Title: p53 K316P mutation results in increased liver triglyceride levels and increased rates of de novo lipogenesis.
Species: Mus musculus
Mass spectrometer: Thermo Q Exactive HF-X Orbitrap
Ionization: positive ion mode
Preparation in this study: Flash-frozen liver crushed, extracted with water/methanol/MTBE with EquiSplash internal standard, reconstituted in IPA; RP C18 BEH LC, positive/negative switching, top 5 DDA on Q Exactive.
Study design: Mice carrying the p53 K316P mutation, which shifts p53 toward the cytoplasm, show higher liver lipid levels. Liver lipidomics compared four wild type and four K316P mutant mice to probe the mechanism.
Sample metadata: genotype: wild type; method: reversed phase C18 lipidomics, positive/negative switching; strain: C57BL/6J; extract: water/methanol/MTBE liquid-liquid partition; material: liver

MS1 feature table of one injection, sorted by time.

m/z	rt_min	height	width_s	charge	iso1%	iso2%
549.3747	3.58	5.0e5	31	-	-	-
476.2749	3.60	6.7e5	17	-	-	-
454.2928	3.62	4.4e6	17	1	22	6
533.5045	3.62	6.7e5	12	1	42	-
498.2573	3.62	4.7e5	10	-	-	-
414.3582	3.62	4.0e5	17	-	-	-
643.5138	3.64	4.2e5	16	-	-	-
242.2481	3.67	4.0e6	20	1	17	-
346.3333	3.73	1.1e6	24	1	22	-
509.3347	3.73	7.2e5	18	-	-	-
487.3529	3.75	5.0e6	18	1	25	4
286.2720	3.75	1.9e6	21	1	18	-
302.2457	3.75	1.2e6	25	1	18	-
531.3169	3.75	4.1e5	13	-	-	-
280.2638	3.77	2.3e7	21	1	19	2
263.2373	3.77	8.2e6	21	1	19	2
245.2266	3.77	3.2e6	18	1	20	-
559.5205	3.77	2.6e6	9	1	36	8
480.3092	3.77	2.6e6	18	1	23	4
339.2897	3.77	7.5e5	28	1	27	-
502.2912	3.77	4.5e5	12	-	-	-
445.3406	3.77	4.0e5	18	1	30	-
548.3718	3.82	1.7e6	24	-	-	-
540.3670	3.82	7.9e5	18	1	28	-
478.3897	3.84	4.9e5	16	1	34	-
480.3453	3.84	4.3e5	17	1	26	-
563.2663	3.86	1.5e6	18	1	33	11
377.2668	3.90	4.3e5	11	1	25	-
408.2937	3.93	4.3e5	14	1	31	-
482.3612	4.00	2.6e6	16	1	27	5
547.5205	4.00	5.0e5	17	-	-	-
510.3563	4.07	6.9e6	20	1	28	5
644.4959	4.07	6.1e5	39	-	-	-
583.3249	4.07	4.0e5	15	1	37	-
268.2638	4.09	5.4e6	16	1	17	-
508.3772	4.15	8.6e5	16	1	28	-
504.4051	4.19	4.0e5	15	-	-	-
650.4401	4.21	5.9e5	21	1	43	-
620.4099	4.21	5.1e5	14	1	41	-
358.3682	4.23	9.6e5	21	1	26	-
540.4475	4.31	4.1e5	160	-	-	-
435.3948	4.34	1.0e6	17	1	35	-
269.2264	4.36	7.2e5	14	1	26	-
475.3876	4.36	5.0e5	16	1	26	-
300.2898	4.36	4.4e5	16	-	-	-
428.3737	4.42	9.9e6	15	1	28	4
298.3469	4.44	1.4e6	18	1	31	-
511.5201	4.47	1.8e6	12	1	38	-
454.3892	4.49	8.3e6	16	1	28	4
590.4745	4.51	1.2e6	44	-	-	-
413.2663	4.51	5.2e5	36	-	-	-
316.3209	4.55	7.9e5	12	-	-	-
1195.9078	4.55	4.7e5	14	-	-	-
537.5354	4.57	8.1e6	7	1	39	-
297.2900	4.57	1.5e6	14	1	16	-
404.3134	4.57	5.8e5	21	1	41	-
406.3681	4.57	5.2e5	34	-	-	-
604.6030	4.57	4.6e5	70	-	-	-
284.3311	4.60	6.5e6	17	1	22	-
588.4590	4.60	1.6e6	33	1	42	-
532.4726	4.60	1.1e6	23	-	-	-
1137.8646	4.60	4.8e5	53	-	-	-
1096.7933	4.60	4.6e5	15	-	-	-
548.4679	4.62	1.1e6	18	-	-	-
1078.8207	4.62	6.8e5	42	1	62	-
742.6055	4.65	4.3e5	19	-	-	-
730.5676	4.65	4.3e5	34	-	-	-
1140.8209	4.65	3.9e5	14	-	-	-
613.4914	4.67	1.2e6	56	-	-	-
227.2197	4.67	8.1e5	16	-	-	-
1136.8622	4.67	6.8e5	74	-	-	-
744.5833	4.67	4.6e5	18	-	-	-
288.2873	4.70	1.2e7	28	1	21	-
388.3937	4.70	4.3e6	18	1	30	-
270.3156	4.70	1.4e6	13	1	19	-
569.5596	4.70	1.2e6	27	1	34	-
636.5172	4.70	1.2e6	14	1	64	-
287.2863	4.70	9.4e5	28	-	-	-
622.4071	4.70	8.0e5	13	-	-	-
585.5333	4.70	7.8e5	14	-	-	-
1252.9450	4.70	7.7e5	18	1	70	-
296.3311	4.70	7.2e5	10	-	-	-
446.3604	4.70	6.6e5	27	-	-	-
1052.7662	4.70	6.5e5	17	-	-	-
760.5800	4.70	5.8e5	37	-	-	-
383.2072	4.70	5.6e5	19	-	-	-
591.4788	4.70	5.1e5	44	-	-	-
213.2043	4.70	5.0e5	19	-	-	-
965.7171	4.70	4.5e5	18	-	-	-
268.2634	4.72	3.1e6	17	-	-	-
223.2055	4.72	7.0e5	14	-	-	-
740.5907	4.72	5.7e5	28	-	-	-
558.4881	4.72	5.6e5	36	-	-	-
672.5264	4.72	4.6e5	92	-	-	-
407.2582	4.72	3.9e5	16	-	-	-
546.3531	4.74	1.5e7	15	1	32	5
304.2610	4.74	1.0e7	17	1	22	-
314.3416	4.74	7.7e6	14	1	18	-
506.3606	4.74	6.9e6	14	1	29	-
487.2795	4.74	3.1e6	14	1	24	-
975.3734	4.74	2.6e6	16	1	64	63
1069.7171	4.74	2.2e6	5	1	46	-
480.4046	4.74	2.1e6	11	1	30	-
264.2685	4.74	1.9e6	16	-	-	-
589.4926	4.74	1.3e6	99	1	32	-
218.6975	4.74	1.2e6	10	-	-	-
624.2953	4.74	1.1e6	14	-	-	-
1572.1026	4.74	1.1e6	5	-	-	-
596.5248	4.74	7.1e5	16	-	-	-
754.6070	4.74	6.4e5	34	-	-	-
578.2901	4.74	6.4e5	13	-	-	-
433.3793	4.74	6.0e5	24	-	-	-
1016.4000	4.74	5.6e5	16	-	-	-
608.3233	4.74	5.6e5	15	-	-	-
251.0467	4.74	5.4e5	22	-	-	-
628.4997	4.74	5.3e5	22	-	-	-
631.5272	4.74	5.0e5	13	-	-	-
962.7355	4.74	5.0e5	53	-	-	-
592.3453	4.74	4.9e5	10	-	-	-
574.4837	4.74	4.3e5	39	-	-	-
584.4735	4.74	4.1e5	166	-	-	-
533.4760	4.74	4.1e5	23	-	-	-
247.2420	4.76	1.9e7	14	1	20	3
240.2322	4.76	6.0e6	17	1	15	-
226.2165	4.76	5.1e6	14	-	-	-
212.2009	4.76	4.5e6	16	-	-	-
562.3272	4.76	3.2e6	10	1	26	-
240.2685	4.76	2.3e6	16	1	24	-
647.5001	4.76	1.8e6	21	1	35	-
366.2316	4.76	1.5e6	16	-	-	-
637.3395	4.76	1.5e6	17	1	57	-
209.1899	4.76	1.1e6	13	-	-	-
1101.6506	4.76	1.0e6	4	-	-	-
646.2779	4.76	9.9e5	17	-	-	-
1100.6459	4.76	7.9e5	10	-	-	-
1073.7509	4.76	7.0e5	8	-	-	-
205.1951	4.76	6.9e5	13	-	-	-
1310.9871	4.76	6.2e5	32	-	-	-
832.6362	4.76	5.7e5	43	-	-	-
623.2883	4.76	5.6e5	13	-	-	-
756.6224	4.76	5.5e5	33	-	-	-
530.3796	4.76	5.3e5	14	-	-	-
636.2499	4.76	4.9e5	14	-	-	-
1370.0312	4.76	4.6e5	22	-	-	-
658.5097	4.76	4.1e5	10	-	-	-
318.3001	4.76	4.0e5	25	-	-	-
653.2827	4.79	3.2e6	16	1	40	-
382.2037	4.79	3.1e6	16	-	-	-
396.2558	4.79	1.4e6	14	1	28	-
663.4761	4.79	6.6e5	13	-	-	-
1020.7781	4.79	6.0e5	48	-	-	-
556.4423	4.79	5.6e5	309	-	-	-
413.2020	4.79	5.1e5	14	-	-	-
663.3371	4.79	5.0e5	34	-	-	-
423.2311	4.79	4.8e5	17	-	-	-
550.3868	4.81	4.8e6	16	1	38	-
489.4033	4.81	1.1e6	17	-	-	-
1194.9041	4.81	7.6e5	57	-	-	-
372.1753	4.81	6.7e5	28	-	-	-
1008.7398	4.81	5.8e5	25	-	-	-
616.5132	4.83	1.3e6	46	-	-	-
768.6226	4.83	1.1e6	39	1	46	-
770.6374	4.83	9.9e5	37	1	54	-
329.3142	4.83	4.0e5	15	-	-	-
459.3557	4.86	7.7e5	18	-	-	-
449.3732	4.88	4.2e5	46	-	-	-
766.6113	4.88	4.2e5	34	1	52	-
460.3765	4.90	4.3e5	28	-	-	-
575.2839	4.90	4.0e5	15	-	-	-
742.6068	4.90	3.9e5	11	-	-	-
611.4763	4.92	1.6e6	21	1	36	-
614.4748	4.92	9.9e5	45	1	39	-
437.1937	4.92	5.9e5	35	1	32	-
619.3116	4.92	5.7e5	32	1	39	-
298.2741	4.92	5.1e5	32	-	-	-
447.3566	4.92	4.5e5	12	-	-	-
602.4758	4.92	4.4e5	38	-	-	-
617.5229	4.95	9.5e6	20	1	35	7
920.6881	4.95	5.9e5	43	-	-	-
1140.8199	4.95	4.0e5	25	1	67	-
482.3244	4.97	9.2e6	15	1	25	5
615.5075	4.97	3.8e6	75	-	-	-
341.3051	4.97	2.6e6	18	1	27	-
504.3061	4.97	1.3e6	13	1	29	-
633.4920	4.97	8.4e5	24	-	-	-
526.2887	4.97	8.2e5	13	1	30	-
310.3106	4.97	7.0e5	26	-	-	-
464.3138	4.97	4.6e5	15	-	-	-
297.2983	4.97	4.2e5	17	-	-	-
308.2948	4.99	1.3e6	17	1	21	-
291.2682	4.99	5.1e5	15	-	-	-
616.4400	4.99	4.6e5	11	-	-	-
589.5667	4.99	4.5e5	14	-	-	-
1096.7940	4.99	4.4e5	98	1	59	-
604.4919	4.99	3.9e5	18	1	38	-
270.2792	5.02	2.0e7	14	1	18	1
551.5513	5.02	2.2e6	12	1	35	11
629.4866	5.02	1.8e6	49	1	40	-
918.5776	5.02	5.3e5	18	-	-	-
276.1573	5.02	4.7e5	33	-	-	-
